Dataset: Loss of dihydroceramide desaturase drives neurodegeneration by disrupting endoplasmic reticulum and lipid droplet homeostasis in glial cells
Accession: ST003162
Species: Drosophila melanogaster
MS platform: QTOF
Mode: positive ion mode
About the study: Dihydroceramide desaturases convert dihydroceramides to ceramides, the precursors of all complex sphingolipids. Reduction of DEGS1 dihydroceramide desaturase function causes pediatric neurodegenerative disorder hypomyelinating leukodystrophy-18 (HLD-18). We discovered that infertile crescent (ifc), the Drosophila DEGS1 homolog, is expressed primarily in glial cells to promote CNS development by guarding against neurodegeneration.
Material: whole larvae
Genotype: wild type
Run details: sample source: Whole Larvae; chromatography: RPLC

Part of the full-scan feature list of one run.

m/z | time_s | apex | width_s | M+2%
892.657 | 443 | 5.3e3 | 6 | 18
616.822 | 443 | 2.0e3 | 327 | -
438.379 | 444 | 4.9e3 | 7 | -
472.400 | 444 | 1.5e3 | 7 | -
300.290 | 445 | 2.5e3 | 6 | -
433.333 | 447 | 4.3e3 | 6 | -
420.331 | 447 | 1.9e3 | 6 | -
848.630 | 448 | 9.7e3 | 6 | 18
241.222 | 448 | 3.3e3 | 83 | -
433.834 | 448 | 2.2e3 | 7 | -
399.308 | 452 | 1.5e3 | 6 | -
524.371 | 452 | 6.3e3 | 7 | -
394.353 | 453 | 4.8e3 | 6 | -
411.321 | 454 | 2.0e3 | 4 | -
695.370 | 455 | 3.4e3 | 5 | -
537.333 | 455 | 3.0e3 | 6 | -
515.351 | 455 | 2.2e3 | 6 | -
696.378 | 455 | 5.3e3 | 6 | -
710.394 | 456 | 9.1e3 | 6 | 10
674.463 | 456 | 3.1e3 | 6 | -
697.381 | 457 | 2.5e3 | 5 | -
430.389 | 459 | 1.8e3 | 8 | -
442.389 | 460 | 5.6e3 | 13 | -
350.327 | 462 | 3.0e3 | 7 | -
453.229 | 462 | 2.2e3 | 83 | -
239.225 | 464 | 9.2e3 | 85 | -
225.209 | 464 | 3.7e3 | 84 | -
317.241 | 466 | 2.2e3 | 39 | -
428.309 | 467 | 1.6e3 | 6 | -
422.348 | 468 | 1.6e3 | 6 | -
427.304 | 469 | 6.2e3 | 6 | -
280.264 | 469 | 3.9e3 | 9 | -
320.256 | 469 | 1.9e3 | 9 | -
563.265 | 469 | 4.7e3 | 6 | -
296.259 | 470 | 4.7e3 | 8 | -
276.196 | 470 | 1.7e3 | 7 | -
170.118 | 470 | 1.6e3 | 7 | -
289.274 | 470 | 1.9e3 | 5 | -
266.928 | 470 | 1.6e3 | 21 | -
201.103 | 471 | 2.9e3 | 61 | -
403.233 | 471 | 5.8e3 | 8 | -
354.336 | 471 | 2.4e3 | 6 | -
274.274 | 472 | 3.0e3 | 43 | -
97.076 | 472 | 2.8e3 | 130 | -
113.081 | 472 | 2.1e3 | 14 | -
482.324 | 472 | 3.8e3 | 7 | -
288.912 | 473 | 1.8e3 | 43 | -
440.410 | 474 | 8.3e3 | 6 | -
236.903 | 478 | 1.6e3 | 15 | -
266.244 | 480 | 2.7e3 | 21 | -
227.207 | 481 | 1.7e3 | 26 | -
848.657 | 482 | 4.2e3 | 13 | -
225.209 | 484 | 4.2e3 | 37 | -
432.844 | 484 | 2.5e3 | 13 | -
453.229 | 484 | 2.1e3 | 23 | -
240.229 | 485 | 1.8e3 | 19 | -
432.343 | 486 | 5.1e3 | 11 | -
439.213 | 486 | 1.6e3 | 23 | -
239.225 | 489 | 9.2e3 | 24 | -
496.421 | 490 | 1.5e3 | 12 | -
369.257 | 490 | 2.5e3 | 24 | -
241.222 | 492 | 3.1e3 | 27 | -
563.349 | 492 | 1.7e3 | 6 | -
355.242 | 494 | 1.8e3 | 23 | -
455.457 | 495 | 2.3e3 | 6 | -
354.337 | 495 | 2.8e3 | 7 | -
376.319 | 496 | 1.8e3 | 6 | -
777.545 | 497 | 1.7e3 | 6 | -
414.322 | 498 | 2.2e3 | 6 | -
398.375 | 498 | 1.7e3 | 9 | -
802.588 | 501 | 2.0e3 | 6 | -
755.532 | 502 | 2.6e3 | 5 | -
563.550 | 505 | 2.3e3 | 6 | -
336.326 | 505 | 1.5e3 | 6 | -
354.337 | 506 | 3.8e3 | 6 | -
733.519 | 506 | 3.1e3 | 6 | -
455.457 | 506 | 1.9e3 | 7 | -
479.394 | 507 | 1.7e3 | 4 | -
759.566 | 507 | 1.4e3 | 6 | -
501.377 | 507 | 1.5e3 | 6 | -
734.020 | 508 | 2.6e3 | 6 | -
758.562 | 508 | 2.8e3 | 6 | -
711.506 | 511 | 4.2e3 | 6 | -
123.091 | 512 | 1.6e3 | 2 | -
403.233 | 514 | 5.2e3 | 8 | -
727.601 | 514 | 3.3e3 | 6 | 19
239.232 | 514 | 2.4e3 | 3 | -
320.256 | 514 | 2.3e3 | 9 | -
415.235 | 514 | 2.0e3 | 6 | -
331.285 | 514 | 1.1e4 | 5 | -
348.311 | 514 | 7.7e3 | 6 | -
707.503 | 514 | 6.7e3 | 6 | 19
690.531 | 514 | 6.0e3 | 5 | -
683.543 | 514 | 5.7e3 | 7 | -
418.878 | 514 | 4.2e3 | 430 | -
313.274 | 514 | 3.2e3 | 5 | -
551.202 | 514 | 3.1e3 | 6 | -
770.668 | 514 | 2.1e3 | 6 | -
706.505 | 514 | 1.6e3 | 5 | -
712.587 | 514 | 1.6e3 | 6 | -
713.585 | 515 | 5.5e3 | 6 | 18
369.242 | 515 | 4.6e3 | 8 | -
714.536 | 515 | 4.5e3 | 6 | 14
399.259 | 515 | 2.3e3 | 7 | 28
756.652 | 515 | 2.1e3 | 6 | -
545.195 | 515 | 1.7e3 | 7 | -
689.493 | 515 | 5.9e3 | 6 | -
685.576 | 515 | 4.2e3 | 4 | -
57.070 | 515 | 2.3e3 | 16 | -
529.218 | 515 | 2.2e3 | 6 | -
573.193 | 516 | 2.0e3 | 8 | -
567.176 | 516 | 1.8e3 | 7 | -
435.368 | 516 | 3.3e3 | 5 | -
457.350 | 516 | 1.8e3 | 9 | -
123.089 | 518 | 1.7e3 | 5 | -
667.480 | 520 | 7.2e3 | 6 | -
462.366 | 521 | 2.5e3 | 12 | -
452.850 | 522 | 2.4e3 | 9 | -
670.510 | 522 | 5.7e3 | 6 | -
439.213 | 523 | 1.6e3 | 101 | -
645.467 | 525 | 7.7e3 | 6 | -
478.447 | 525 | 2.7e3 | 6 | -
156.077 | 525 | 1.9e3 | 14 | -
391.342 | 525 | 6.6e3 | 6 | -
413.324 | 527 | 7.4e3 | 6 | -
492.462 | 527 | 2.4e3 | 6 | -
392.345 | 527 | 1.6e3 | 6 | -
430.389 | 528 | 1.6e3 | 5 | -
627.487 | 530 | 2.0e3 | 6 | -
623.454 | 531 | 9.2e3 | 5 | -
1136.941 | 531 | 2.7e3 | 8 | -
355.242 | 531 | 2.0e3 | 105 | -
626.484 | 531 | 5.7e3 | 6 | -
240.228 | 532 | 1.7e3 | 103 | -
1137.276 | 532 | 3.0e3 | 8 | -
1137.610 | 532 | 2.6e3 | 9 | -
1136.607 | 533 | 1.8e3 | 9 | -
602.443 | 534 | 2.4e3 | 8 | -
730.566 | 535 | 1.6e3 | 6 | -
601.440 | 536 | 9.0e3 | 7 | -
638.803 | 536 | 1.4e3 | 242 | -
347.316 | 537 | 7.6e3 | 6 | -
369.297 | 537 | 4.8e3 | 6 | -
448.436 | 537 | 1.7e3 | 6 | -
434.420 | 538 | 3.2e3 | 6 | -
456.830 | 538 | 1.6e3 | 41 | -
582.457 | 540 | 5.4e3 | 6 | -
579.427 | 541 | 8.6e3 | 6 | -
686.541 | 542 | 2.0e3 | 6 | -
487.447 | 545 | 1.5e3 | 6 | -
225.209 | 545 | 4.0e3 | 105 | -
557.414 | 546 | 8.3e3 | 6 | -
320.316 | 546 | 6.9e3 | 6 | -
303.290 | 546 | 6.4e3 | 6 | -
325.271 | 546 | 3.6e3 | 6 | -
304.297 | 546 | 2.2e3 | 10 | -
408.308 | 546 | 1.7e3 | 7 | -
228.197 | 547 | 2.7e3 | 9 | -
1096.792 | 547 | 1.7e3 | 6 | -
371.101 | 548 | 9.7e3 | 5 | 23
559.132 | 548 | 2.0e3 | 4 | -
538.432 | 548 | 2.7e3 | 5 | -
123.091 | 548 | 1.8e3 | 58 | -
575.105 | 548 | 1.5e3 | 5 | 46
537.149 | 549 | 1.7e3 | 6 | -
223.064 | 549 | 1.7e3 | 6 | -
581.186 | 549 | 1.7e3 | 6 | -
642.515 | 550 | 2.6e3 | 7 | -
491.388 | 551 | 4.8e3 | 12 | -
584.422 | 551 | 1.6e3 | 7 | -
535.401 | 552 | 7.4e3 | 6 | -
481.872 | 552 | 3.0e3 | 12 | -
1052.766 | 552 | 2.1e3 | 6 | -
964.741 | 553 | 6.5e3 | 13 | -
482.374 | 553 | 1.7e3 | 15 | -
494.405 | 557 | 1.5e3 | 6 | -
1008.739 | 558 | 2.4e3 | 6 | -
513.388 | 558 | 6.2e3 | 5 | -
598.489 | 559 | 3.3e3 | 6 | -
123.092 | 559 | 1.6e3 | 6 | -
491.376 | 564 | 4.6e3 | 6 | -
965.719 | 564 | 1.7e3 | 6 | -
554.463 | 567 | 3.9e3 | 6 | -
920.688 | 570 | 3.3e3 | 6 | 27
456.830 | 570 | 1.6e3 | 71 | -
469.362 | 571 | 3.7e3 | 6 | -
482.416 | 573 | 2.1e3 | 7 | -
266.244 | 574 | 2.4e3 | 103 | -
540.352 | 574 | 2.0e3 | 5 | -
239.225 | 575 | 9.2e3 | 104 | -
440.860 | 575 | 3.3e3 | 323 | -
539.349 | 576 | 4.8e3 | 6 | -
876.661 | 576 | 3.7e3 | 6 | -
517.367 | 576 | 2.6e3 | 7 | -
447.348 | 576 | 2.0e3 | 6 | -
510.436 | 577 | 4.4e3 | 6 | -
228.196 | 577 | 2.7e3 | 8 | -
877.665 | 578 | 2.0e3 | 6 | -
520.910 | 579 | 2.6e3 | 10 | -
511.395 | 579 | 1.9e3 | 11 | -
408.309 | 579 | 1.7e3 | 6 | -
430.365 | 579 | 1.5e3 | 8 | -
487.447 | 579 | 2.1e3 | 7 | -
1022.783 | 580 | 6.4e3 | 13 | -
510.893 | 582 | 3.3e3 | 10 | -
832.635 | 583 | 3.9e3 | 6 | -
455.334 | 583 | 1.7e3 | 8 | -
453.228 | 586 | 2.2e3 | 78 | -
411.326 | 586 | 2.7e3 | 6 | -
466.410 | 587 | 3.6e3 | 7 | -
227.207 | 587 | 1.8e3 | 83 | -
788.609 | 591 | 3.8e3 | 7 | -
413.321 | 594 | 1.5e3 | 7 | -
543.382 | 594 | 2.7e3 | 6 | -
565.364 | 595 | 5.1e3 | 6 | -
123.090 | 596 | 1.6e3 | 37 | -
422.384 | 598 | 3.0e3 | 7 | -
744.583 | 599 | 3.6e3 | 6 | -
236.903 | 601 | 1.5e3 | 120 | -
873.489 | 603 | 1.7e3 | 6 | -
458.420 | 604 | 1.9e3 | 8 | -
700.556 | 607 | 3.2e3 | 6 | -
540.417 | 608 | 2.2e3 | 11 | -
378.357 | 609 | 2.1e3 | 6 | -
539.914 | 610 | 3.5e3 | 12 | -
450.379 | 611 | 3.1e3 | 7 | -
791.562 | 613 | 1.9e3 | 6 | -
471.309 | 613 | 1.8e3 | 7 | -
241.222 | 614 | 3.6e3 | 103 | -
415.342 | 614 | 1.8e3 | 7 | -
656.530 | 615 | 2.6e3 | 7 | -
399.208 | 616 | 1.7e3 | 116 | -
769.547 | 617 | 2.2e3 | 7 | -
458.420 | 620 | 2.2e3 | 6 | -
1602.810 | 621 | 3.8e3 | 9 | -
1598.304 | 621 | 9.9e3 | 8 | -
1279.246 | 621 | 5.7e3 | 8 | -
1279.046 | 621 | 5.2e3 | 6 | -
1279.847 | 621 | 4.1e3 | 8 | -
1598.052 | 621 | 3.4e3 | 6 | -
1283.642 | 621 | 3.1e3 | 6 | -
1284.043 | 621 | 2.9e3 | 7 | -
1605.551 | 621 | 1.5e3 | 8 | -
1279.647 | 622 | 5.3e3 | 8 | -
1283.844 | 622 | 2.4e3 | 9 | -
1278.846 | 622 | 2.4e3 | 8 | -
1602.560 | 622 | 2.2e3 | 8 | -
1283.242 | 622 | 1.6e3 | 6 | -
1279.447 | 623 | 7.3e3 | 7 | -
747.534 | 623 | 3.3e3 | 7 | -
1280.250 | 623 | 2.0e3 | 6 | -
1283.442 | 623 | 2.0e3 | 7 | -
1603.808 | 623 | 4.7e3 | 8 | -
284.295 | 623 | 3.6e3 | 10 | -
1605.302 | 623 | 2.5e3 | 7 | -
1605.051 | 624 | 3.5e3 | 7 | -
490.339 | 624 | 1.9e3 | 14 | -
1610.297 | 624 | 1.5e3 | 7 | -
320.256 | 625 | 2.0e3 | 7 | -
612.504 | 625 | 2.0e3 | 7 | -
725.521 | 627 | 4.4e3 | 6 | -
830.620 | 627 | 1.8e3 | 6 | -
471.424 | 627 | 1.8e3 | 7 | -
726.023 | 628 | 4.0e3 | 6 | -
470.420 | 630 | 4.7e3 | 8 | -
239.225 | 631 | 7.6e3 | 29 | -
266.244 | 632 | 1.7e3 | 18 | -
703.509 | 633 | 6.1e3 | 7 | -
369.257 | 633 | 2.1e3 | 18 | -
899.505 | 633 | 2.9e3 | 6 | -
355.242 | 634 | 1.6e3 | 21 | -
568.935 | 634 | 3.2e3 | 9 | -
786.593 | 635 | 2.8e3 | 6 | -
568.479 | 635 | 1.8e3 | 7 | -
900.507 | 635 | 1.6e3 | 6 | -
681.496 | 638 | 7.4e3 | 7 | -
747.592 | 638 | 2.5e3 | 5 | -
381.298 | 638 | 1.9e3 | 5 | -
763.566 | 638 | 1.7e3 | 4 | -
359.316 | 640 | 1.9e3 | 5 | -
341.305 | 640 | 1.5e3 | 7 | -
202.925 | 640 | 1.8e3 | 46 | -
742.567 | 642 | 4.2e3 | 6 | 14
1084.944 | 642 | 1.9e3 | 8 | -
659.482 | 643 | 9.0e3 | 7 | -
310.311 | 644 | 6.2e3 | 8 | -
622.444 | 645 | 1.1e4 | 7 | 10
524.452 | 645 | 1.7e3 | 6 | -
468.441 | 647 | 4.4e3 | 7 | -
264.899 | 650 | 1.8e3 | 52 | -
698.541 | 651 | 4.6e3 | 6 | 17
615.456 | 653 | 1.0e4 | 7 | -
317.241 | 654 | 2.6e3 | 31 | -
413.266 | 655 | 1.8e3 | 16 | -
318.241 | 656 | 2.2e3 | 16 | -
597.956 | 656 | 1.9e3 | 14 | -
462.844 | 657 | 1.8e3 | 161 | -
85.101 | 657 | 1.1e4 | 674 | -
220.935 | 657 | 8.3e3 | 354 | -
812.715 | 657 | 3.4e3 | 9 | -
594.446 | 657 | 2.5e3 | 6 | -
1168.849 | 658 | 1.8e3 | 7 | -
626.591 | 658 | 1.5e3 | 12 | -
449.280 | 658 | 1.9e3 | 8 | -
608.475 | 658 | 1.7e3 | 11 | -
593.443 | 659 | 8.3e3 | 7 | -
654.515 | 659 | 4.6e3 | 6 | 20
785.670 | 659 | 1.7e3 | 7 | -
427.291 | 659 | 4.4e3 | 8 | -
443.268 | 659 | 4.1e3 | 9 | -
595.208 | 659 | 1.7e3 | 11 | -
95.086 | 659 | 1.5e3 | 10 | -
762.569 | 660 | 4.0e3 | 6 | -
280.263 | 660 | 3.4e3 | 10 | -
801.576 | 660 | 2.9e3 | 6 | -
573.226 | 660 | 2.5e3 | 9 | -
149.024 | 660 | 1.8e3 | 9 | -
228.196 | 660 | 1.6e3 | 10 | -
276.197 | 660 | 1.4e3 | 5 | -
397.272 | 660 | 6.4e3 | 11 | 14
267.268 | 660 | 5.7e3 | 7 | -
579.235 | 660 | 3.8e3 | 9 | 22
625.587 | 660 | 3.6e3 | 14 | -
768.650 | 660 | 2.7e3 | 8 | -
428.293 | 660 | 2.3e3 | 8 | -
276.196 | 660 | 1.7e3 | 9 | -
341.305 | 661 | 7.2e3 | 7 | -
403.233 | 661 | 4.4e3 | 11 | -
296.259 | 661 | 4.1e3 | 10 | -
785.599 | 661 | 2.8e3 | 6 | 32
1197.911 | 661 | 1.9e3 | 11 | -
783.663 | 661 | 1.1e4 | 8 | -
391.285 | 661 | 4.8e3 | 9 | -
557.249 | 661 | 3.7e3 | 8 | 25
782.666 | 661 | 2.4e3 | 8 | -
725.610 | 661 | 1.5e3 | 7 | -
170.118 | 662 | 1.5e3 | 10 | -
511.255 | 662 | 3.0e3 | 8 | -
601.225 | 663 | 4.2e3 | 11 | -
925.520 | 663 | 3.3e3 | 5 | 18
672.460 | 663 | 1.8e3 | 5 | -
798.699 | 663 | 1.5e3 | 9 | -
826.731 | 664 | 3.3e3 | 10 | -
813.718 | 664 | 1.7e3 | 9 | -
1124.823 | 664 | 2.8e3 | 5 | 28
142.118 | 664 | 1.9e3 | 24 | -
585.429 | 664 | 1.8e3 | 7 | -
320.256 | 665 | 2.3e3 | 12 | -
571.430 | 665 | 9.2e3 | 7 | -
647.569 | 665 | 1.6e3 | 16 | -
572.434 | 666 | 2.6e3 | 7 | -
425.214 | 667 | 2.9e3 | 51 | -
610.489 | 669 | 3.7e3 | 6 | -
549.918 | 670 | 6.3e3 | 6 | -
1080.798 | 670 | 2.6e3 | 7 | 26
549.417 | 671 | 9.0e3 | 6 | -
85.910 | 671 | 2.0e3 | 53 | -
336.326 | 672 | 6.3e3 | 7 | -
239.225 | 673 | 7.7e3 | 101 | -
648.460 | 674 | 1.1e4 | 7 | 11
214.919 | 674 | 1.5e3 | 66 | -
223.064 | 676 | 1.4e3 | 7 | -
1036.771 | 677 | 3.2e3 | 6 | 26
633.151 | 677 | 1.8e3 | 6 | -
527.404 | 677 | 8.7e3 | 6 | -
142.159 | 677 | 1.6e3 | 51 | -
649.123 | 678 | 2.4e3 | 6 | 57
1254.950 | 678 | 3.9e3 | 12 | -
655.205 | 678 | 3.5e3 | 6 | 50
371.101 | 678 | 2.6e3 | 5 | -
127.073 | 678 | 1.8e3 | 69 | -
637.492 | 679 | 2.7e3 | 11 | -
627.479 | 679 | 1.7e3 | 13 | -
566.462 | 679 | 2.4e3 | 6 | -
626.976 | 680 | 2.6e3 | 10 | -
439.213 | 681 | 1.5e3 | 56 | -
637.973 | 682 | 2.1e3 | 16 | -
505.391 | 683 | 6.1e3 | 7 | -
242.917 | 683 | 4.7e3 | 135 | -
992.745 | 684 | 4.1e3 | 6 | -
505.892 | 684 | 3.3e3 | 7 | -
288.917 | 685 | 1.7e3 | 74 | -
459.423 | 687 | 2.0e3 | 5 | -
369.257 | 688 | 2.1e3 | 77 | -
368.425 | 688 | 3.9e3 | 103 | -
241.222 | 688 | 3.0e3 | 92 | -
458.420 | 689 | 5.4e3 | 7 | -
483.378 | 690 | 4.2e3 | 7 | -
948.719 | 691 | 4.8e3 | 6 | -
240.229 | 692 | 1.5e3 | 58 | -
585.429 | 696 | 1.9e3 | 7 | -
904.693 | 697 | 4.9e3 | 6 | 22
584.422 | 697 | 1.4e3 | 8 | -
413.266 | 697 | 8.1e3 | 6 | -
429.240 | 697 | 3.0e3 | 7 | -
492.405 | 698 | 7.2e3 | 6 | -
478.390 | 698 | 5.1e3 | 7 | -
461.364 | 698 | 3.1e3 | 6 | -
93.037 | 698 | 1.5e3 | 28 | -
1310.985 | 699 | 7.5e3 | 12 | -
